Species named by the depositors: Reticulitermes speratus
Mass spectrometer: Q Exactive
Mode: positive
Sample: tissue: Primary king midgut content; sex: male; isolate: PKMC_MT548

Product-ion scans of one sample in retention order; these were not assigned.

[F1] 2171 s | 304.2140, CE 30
199.1696: 7%
112.1207: 7%
111.1174: 100%
69.0707: 29%

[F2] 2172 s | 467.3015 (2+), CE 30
669.9371: 3%
639.6835: 3%
613.4845: 3%
365.1824: 3%
340.5073: 3%
327.1993: 3%
283.1764: 5%
265.1653: 4%
221.1389: 12%
206.5902: 3%
199.1255: 7%
177.1126: 28%
155.0994: 11%
149.1176: 11%
146.0936: 3%
134.0898: 8%
133.0863: 97%
131.0705: 4%
124.0812: 7%
107.0712: 6%
102.0683: 14%
91.5922: 12%
90.0637: 4%
89.0606: 100%
87.0449: 16%
80.0553: 10%
73.0654: 4%
73.0291: 8%

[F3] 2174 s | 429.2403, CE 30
381.0518: 50%
327.0800: 100%
272.9816: 52%
245.1981: 49%
203.1300: 51%
201.1297: 50%
135.0147: 46%
112.0437: 54%
55.9711: 37%

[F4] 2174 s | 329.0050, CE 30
265.2491: 2%
227.0175: 5%
184.9696: 17%
176.9902: 5%
174.9925: 8%
159.0421: 10%
114.8935: 2%
112.8965: 2%
98.9848: 100%

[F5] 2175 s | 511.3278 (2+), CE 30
411.2991: 9%
406.6584: 10%
338.4351: 10%
177.1131: 32%
149.1170: 12%
133.0863: 80%
102.0682: 13%
95.5074: 7%
91.5909: 30%
89.0606: 100%
87.0448: 11%
73.0290: 16%

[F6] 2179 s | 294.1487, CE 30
235.1692: 12%
234.9484: 14%
191.0377: 20%
169.0833: 13%
165.9929: 31%
163.9776: 24%
151.0731: 13%
151.0064: 12%
149.0239: 14%
148.9899: 74%
147.9816: 10%
139.0727: 33%
132.9954: 20%
130.9795: 100%
127.0727: 21%
113.9642: 10%
105.9353: 10%
102.9486: 14%
96.9224: 43%
90.9772: 13%
90.9483: 33%
89.0483: 9%
72.9377: 15%

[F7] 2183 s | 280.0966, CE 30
280.0964: 3%
239.0948: 2%
221.0475: 4%
210.0852: 2%
209.0812: 6%
205.0161: 4%
196.0025: 5%
191.0715: 5%
179.0001: 11%
177.9926: 6%
167.0342: 2%
162.9695: 2%
160.9900: 8%
153.9563: 16%
150.0270: 22%
149.0237: 100%
136.9533: 5%
135.9458: 22%
118.9431: 6%
90.9774: 8%
90.9486: 3%
57.0709: 7%

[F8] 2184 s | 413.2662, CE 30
413.2664: 43%
311.0612: 32%
269.0141: 100%
251.0034: 74%
226.9673: 34%
207.1952: 16%
139.9149: 18%

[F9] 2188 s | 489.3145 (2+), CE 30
950.8981: 5%
327.2546: 8%
293.8373: 4%
231.0221: 4%
225.7940: 5%
221.1376: 11%
215.1348: 5%
177.1119: 31%
165.5134: 4%
155.0994: 7%
149.1175: 11%
148.1763: 4%
146.0712: 4%
143.4291: 4%
134.0897: 6%
133.0862: 88%
131.0699: 5%
124.0809: 9%
118.9433: 4%
107.0706: 6%
102.0681: 14%
91.5933: 14%
91.0825: 4%
90.0631: 4%
89.0605: 100%
87.0446: 13%
80.0551: 11%
73.0290: 11%

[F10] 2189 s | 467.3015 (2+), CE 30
221.1395: 6%
199.1253: 4%
187.5482: 3%
178.1161: 3%
177.1122: 26%
155.0995: 9%
149.1172: 5%
147.9448: 3%
134.0893: 6%
133.0863: 76%
131.0701: 3%
125.9400: 3%
124.0813: 6%
121.2408: 3%
107.0713: 4%
102.0680: 14%
91.5942: 6%
91.5892: 3%
90.0635: 3%
89.0605: 100%
87.0446: 14%
80.0552: 9%
73.0658: 4%
73.0291: 9%
69.7783: 3%

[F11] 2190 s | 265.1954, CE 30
225.1026: 4%
223.0852: 3%
206.0768: 3%
205.0753: 17%
181.1024: 5%
181.0386: 13%
164.0313: 4%
163.0283: 61%
149.0237: 8%
145.0175: 17%
139.0728: 40%
139.0554: 18%
127.0731: 36%
120.9810: 5%
112.8963: 10%
102.9709: 18%
101.0603: 4%
97.0083: 64%
90.9773: 3%
87.0447: 6%
84.9606: 100%
78.9978: 5%
59.0500: 8%

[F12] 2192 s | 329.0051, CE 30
269.0993: 2%
242.9931: 2%
227.0165: 3%
184.9697: 19%
176.9892: 4%
174.9926: 7%
159.0421: 9%
98.9848: 100%
73.0618: 2%

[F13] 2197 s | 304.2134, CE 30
199.1696: 6%
112.1207: 7%
111.1174: 100%
71.0499: 2%
69.0707: 33%

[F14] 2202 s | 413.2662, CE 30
354.9356: 24%
311.0614: 53%
269.0143: 100%
251.0046: 92%
226.9668: 44%
91.9240: 17%
64.9953: 16%

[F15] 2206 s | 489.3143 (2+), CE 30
287.6957: 5%
265.1660: 6%
258.8094: 4%
221.1369: 6%
199.1250: 4%
177.1131: 33%
172.2953: 4%
168.1063: 4%
155.0990: 5%
149.1178: 11%
135.6892: 4%
134.0891: 5%
133.0862: 82%
131.0704: 6%
129.0686: 4%
124.0812: 5%
107.0714: 4%
102.0684: 10%
91.5960: 6%
91.5899: 8%
90.0638: 5%
89.0605: 100%
87.0448: 18%
80.0554: 15%
73.0290: 5%

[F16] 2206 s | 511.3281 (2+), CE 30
679.7964: 7%
428.6717: 7%
368.4603: 8%
221.1378: 7%
177.1125: 22%
133.0862: 81%
131.0698: 9%
102.0683: 10%
91.5956: 14%
91.5898: 12%
89.0604: 100%
87.0446: 12%
82.8571: 6%
80.0558: 8%
73.0290: 12%

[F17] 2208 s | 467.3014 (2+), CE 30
502.7633: 3%
450.9478: 3%
339.6294: 3%
283.1775: 5%
247.1238: 3%
240.2385: 3%
221.1385: 5%
177.1127: 28%
155.0996: 9%
149.1178: 7%
146.0940: 6%
134.0895: 4%
133.0864: 80%
131.0709: 4%
124.0810: 10%
107.0714: 4%
102.0683: 11%
91.5932: 12%
90.0639: 6%
89.0606: 100%
87.0449: 16%
82.0255: 3%
80.0554: 9%
78.3815: 3%
73.0657: 6%
73.0291: 12%
70.3463: 3%
66.9849: 3%

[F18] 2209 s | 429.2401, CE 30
411.1140: 61%
327.0773: 100%
151.1295: 45%
116.0691: 43%

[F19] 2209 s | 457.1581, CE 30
457.1585: 100%
191.3450: 5%
187.2024: 5%
133.7900: 5%
122.9247: 7%
106.2150: 5%
94.2356: 5%
91.5964: 11%
91.5902: 18%
88.5592: 5%
63.8196: 5%
50.7962: 4%
50.5485: 4%

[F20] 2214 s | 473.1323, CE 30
445.7019: 100%
385.2183: 86%
378.7281: 86%
356.0271: 92%
89.0474: 77%

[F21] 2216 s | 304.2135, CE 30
199.1696: 7%
112.1207: 8%
111.1174: 100%
69.0707: 28%

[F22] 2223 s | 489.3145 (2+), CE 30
327.2540: 10%
315.0058: 4%
221.1387: 5%
199.1263: 4%
177.1123: 29%
175.0974: 5%
155.0999: 11%
154.6615: 4%
149.9878: 4%
149.1170: 5%
134.0905: 5%
133.0863: 76%
131.0708: 6%
124.0811: 7%
116.0270: 4%
102.0683: 12%
98.8749: 4%
91.5921: 15%
90.0635: 7%
89.0605: 100%
87.0447: 12%
80.0553: 8%
73.0290: 9%

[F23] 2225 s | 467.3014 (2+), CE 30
283.1744: 7%
269.1173: 4%
259.2604: 3%
221.1393: 8%
209.1314: 3%
194.9635: 4%
177.1124: 29%
155.0990: 5%
149.1172: 6%
146.0932: 3%
134.0894: 4%
133.5884: 4%
133.0863: 89%
131.0700: 4%
124.0812: 11%
107.0713: 6%
102.0681: 14%
91.5948: 7%
91.5896: 4%
90.8247: 3%
90.0639: 4%
90.0130: 3%
89.0605: 100%
87.0447: 14%
80.0552: 12%
73.0652: 3%
73.0291: 10%
69.0609: 3%

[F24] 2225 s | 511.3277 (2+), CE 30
945.1726: 12%
883.1296: 12%
526.7769: 10%
351.0932: 10%
267.7034: 10%
236.5005: 10%
199.1251: 14%
177.1123: 45%
149.1173: 21%
133.0862: 95%
124.0809: 14%
91.5920: 19%
89.0605: 100%
87.0443: 15%
80.0552: 19%
79.8452: 10%
78.8255: 9%
74.5646: 11%
73.1685: 8%

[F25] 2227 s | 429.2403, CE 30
327.0784: 100%
312.7055: 40%
258.3048: 39%
225.8943: 40%

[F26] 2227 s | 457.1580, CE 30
457.1589: 100%
256.9066: 6%
148.0538: 6%
61.9724: 5%

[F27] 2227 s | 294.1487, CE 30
234.9466: 29%
208.1289: 10%
208.0387: 11%
191.0369: 28%
165.9924: 28%
163.9770: 13%
149.0233: 15%
148.9899: 78%
145.9664: 12%
139.0726: 36%
132.9950: 19%
130.9795: 100%
127.0731: 19%
112.8959: 10%
102.9483: 17%
101.0604: 13%
96.9224: 47%
90.9484: 42%
81.0764: 9%
72.9377: 13%
66.9670: 8%

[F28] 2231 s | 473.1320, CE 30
268.1277: 100%
122.9250: 93%
119.9173: 96%
105.9395: 80%

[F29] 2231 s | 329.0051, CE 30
269.0172: 2%
227.0171: 4%
184.9698: 20%
176.9896: 6%
174.9927: 8%
159.0416: 9%
116.9955: 3%
98.9848: 100%
90.9776: 2%

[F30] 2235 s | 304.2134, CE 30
199.1696: 7%
112.1207: 8%
111.1175: 100%
69.0707: 29%

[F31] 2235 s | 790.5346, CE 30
790.5305: 10%
605.5491: 3%
506.2621: 5%
441.2376: 6%
185.9901: 5%
185.0771: 19%
184.0737: 100%
167.9804: 9%
128.0947: 3%
126.1244: 2%
125.0000: 3%
113.0909: 2%
98.8828: 2%
86.0973: 6%
85.1016: 3%
60.0816: 2%
57.0708: 2%

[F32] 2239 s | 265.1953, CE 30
225.1031: 3%
223.0854: 5%
205.0754: 16%
181.1019: 7%
181.0387: 10%
163.0282: 65%
149.0240: 10%
145.0172: 18%
139.0729: 33%
139.0556: 15%
127.0732: 32%
112.8961: 5%
102.9711: 16%
97.0083: 57%
93.0703: 2%
90.9772: 3%
87.0449: 4%
84.9606: 100%
78.9979: 7%
59.0501: 8%
55.9572: 2%

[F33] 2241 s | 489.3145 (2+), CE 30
505.0043: 4%
342.9124: 5%
327.2534: 7%
320.8065: 4%
228.0372: 4%
221.1391: 6%
214.1363: 4%
199.6266: 5%
177.6156: 4%
177.1125: 27%
155.0993: 11%
149.1170: 4%
137.5522: 4%
134.0890: 6%
133.0864: 78%
131.0704: 7%
124.0805: 8%
124.0711: 4%
104.5506: 4%
103.5254: 4%
102.5269: 4%
102.0682: 6%
91.5919: 8%
90.0641: 5%
89.0605: 100%
87.0447: 16%
80.0553: 13%
73.0290: 10%

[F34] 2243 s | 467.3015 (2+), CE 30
722.0490: 4%
696.3948: 4%
646.4111: 3%
471.9099: 3%
221.1397: 4%
199.1247: 4%
177.1125: 27%
158.2638: 4%
155.0997: 7%
149.1176: 7%
146.0938: 7%
134.0897: 7%
133.8267: 4%
133.0863: 84%
131.0710: 8%
124.0810: 13%
114.1848: 3%
113.0604: 4%
110.0042: 4%
107.0710: 3%
102.0682: 15%
97.0721: 4%
91.5933: 25%
90.0639: 4%
89.0605: 100%
87.0447: 10%
80.0552: 13%
73.0292: 10%

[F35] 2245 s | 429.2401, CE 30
327.0782: 100%
287.7675: 62%
208.0670: 58%
121.8789: 53%
120.1261: 59%
59.9862: 47%

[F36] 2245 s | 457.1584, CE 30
457.1584: 100%
316.3832: 7%
91.5954: 9%
91.5903: 11%
83.1736: 7%
79.8861: 6%
60.8041: 6%
56.5354: 6%
53.4014: 5%

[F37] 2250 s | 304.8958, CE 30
199.1696: 7%
112.1207: 12%
111.1174: 100%
71.0499: 2%
69.0707: 31%

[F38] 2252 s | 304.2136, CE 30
199.1696: 6%
112.1207: 7%
111.1174: 100%
69.0707: 30%

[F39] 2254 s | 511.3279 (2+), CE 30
516.7336: 10%
283.1741: 10%
250.3264: 10%
177.1125: 29%
168.1072: 11%
155.0998: 9%
143.2860: 11%
133.0865: 68%
131.7228: 9%
109.8537: 10%
96.2495: 8%
91.5957: 10%
91.5908: 13%
89.0605: 100%
87.0444: 11%
79.2769: 11%

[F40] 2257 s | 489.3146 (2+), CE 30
525.6699: 5%
356.6901: 5%
327.2527: 6%
323.4250: 4%
276.5551: 4%
245.0331: 4%
221.1402: 6%
199.4321: 4%
177.1128: 24%
175.0976: 5%
149.1179: 6%
138.1303: 4%
133.0863: 78%
124.0810: 10%
112.8964: 4%
108.4351: 4%
102.0684: 12%
91.5922: 15%
89.0606: 100%
87.0447: 16%
80.0553: 9%
74.3144: 3%
73.0292: 7%
72.6575: 4%

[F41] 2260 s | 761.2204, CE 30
623.4146: 18%
620.5679: 21%
619.5710: 19%
417.0357: 28%
361.0284: 60%
360.0297: 36%
359.0293: 45%
346.9730: 16%
345.9778: 16%
344.9770: 17%
302.0584: 30%
301.0594: 72%
301.0316: 14%
300.0640: 60%
299.0627: 100%
267.2428: 16%
239.0959: 50%
226.0449: 19%
225.0433: 31%
212.8417: 16%
184.0753: 29%
168.0553: 19%
167.0562: 89%
149.0456: 31%
133.1046: 19%
125.9666: 14%
91.0582: 75%
73.0476: 45%

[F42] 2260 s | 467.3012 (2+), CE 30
756.2960: 4%
595.1086: 4%
455.7209: 3%
382.5123: 4%
341.4185: 3%
221.1389: 8%
219.8175: 3%
199.1257: 4%
196.1299: 3%
177.1127: 33%
165.4214: 4%
155.0994: 9%
149.1177: 4%
146.0941: 5%
134.0900: 3%
133.0864: 91%
131.0704: 4%
124.0812: 10%
107.0708: 6%
102.0682: 12%
91.5952: 16%
91.5890: 6%
89.0606: 100%
87.0446: 12%
80.0554: 8%
77.7828: 3%
73.0291: 7%

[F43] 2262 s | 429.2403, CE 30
269.8895: 100%
174.6731: 75%
134.4363: 79%
91.5956: 99%
56.7051: 75%

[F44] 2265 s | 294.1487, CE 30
234.9465: 14%
206.0243: 12%
191.0371: 32%
180.9042: 9%
165.9933: 23%
163.9773: 13%
157.0827: 9%
151.0740: 12%
151.0062: 11%
149.0228: 11%
148.9899: 76%
139.0732: 31%
132.9948: 18%
130.9794: 100%
127.0730: 17%
108.9595: 9%
102.9490: 11%
97.0327: 9%
96.9224: 32%
90.9772: 17%
90.9483: 38%
72.9380: 12%
55.9351: 7%

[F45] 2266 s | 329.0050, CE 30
241.8024: 2%
227.0166: 6%
202.9803: 2%
184.9699: 18%
176.9897: 4%
174.9921: 10%
159.0421: 8%
124.9237: 2%
122.9247: 2%
98.9848: 100%

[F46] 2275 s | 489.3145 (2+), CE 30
835.3664: 5%
673.6052: 4%
409.0386: 4%
408.5328: 4%
328.7747: 4%
327.2534: 6%
221.1389: 5%
177.1124: 29%
175.0970: 6%
155.0998: 11%
149.1181: 8%
134.0901: 5%
133.0863: 82%
131.0699: 5%
124.0812: 5%
123.0433: 4%
112.8969: 4%
102.0685: 12%
96.9235: 4%
91.5933: 18%
89.0605: 100%
87.5773: 3%
87.0450: 13%
80.0554: 11%
73.0293: 7%
72.2940: 3%
70.9054: 3%

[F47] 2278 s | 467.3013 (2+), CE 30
595.5700: 4%
580.4032: 4%
520.5611: 5%
405.9520: 4%
399.8851: 4%
221.1385: 7%
189.5703: 4%
177.1125: 27%
174.8080: 4%
155.0990: 6%
149.1179: 8%
133.0862: 82%
132.1328: 4%
131.0706: 8%
124.0809: 13%
117.3024: 4%
107.0712: 6%
102.0681: 11%
97.6179: 3%
91.5903: 7%
90.0637: 6%
89.0605: 100%
87.0446: 12%
80.0553: 11%
73.0291: 13%

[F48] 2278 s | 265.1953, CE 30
225.1019: 5%
223.0863: 5%
205.0749: 23%
181.1020: 7%
181.0387: 11%
166.1835: 3%
163.0281: 62%
149.0238: 14%
145.0173: 23%
139.0729: 36%
139.0552: 21%
127.0734: 35%
120.9812: 5%
112.8966: 8%
102.9710: 23%
101.0602: 3%
97.0083: 70%
87.0447: 7%
86.8645: 3%
84.9606: 100%
78.9979: 7%
66.9804: 2%
60.9632: 2%
59.0502: 8%

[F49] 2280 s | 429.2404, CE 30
327.0797: 100%
203.1299: 56%
188.2317: 49%
121.1098: 51%
67.8845: 51%

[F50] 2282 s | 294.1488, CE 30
191.0370: 23%
169.1839: 7%
165.9931: 24%
163.9769: 20%
152.9474: 10%
151.0728: 10%
151.0055: 13%
148.9898: 78%
147.9814: 10%
145.9663: 13%
139.0733: 30%
132.9953: 13%
130.9795: 100%
127.0729: 25%
108.9591: 11%
102.9483: 24%
101.0606: 8%
96.9222: 32%
90.9483: 33%
72.9378: 9%
70.0888: 7%

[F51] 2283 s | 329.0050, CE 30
325.9847: 2%
227.0170: 3%
184.9699: 13%
176.9903: 3%
174.9922: 8%
159.0422: 10%
98.9848: 100%
90.9775: 3%
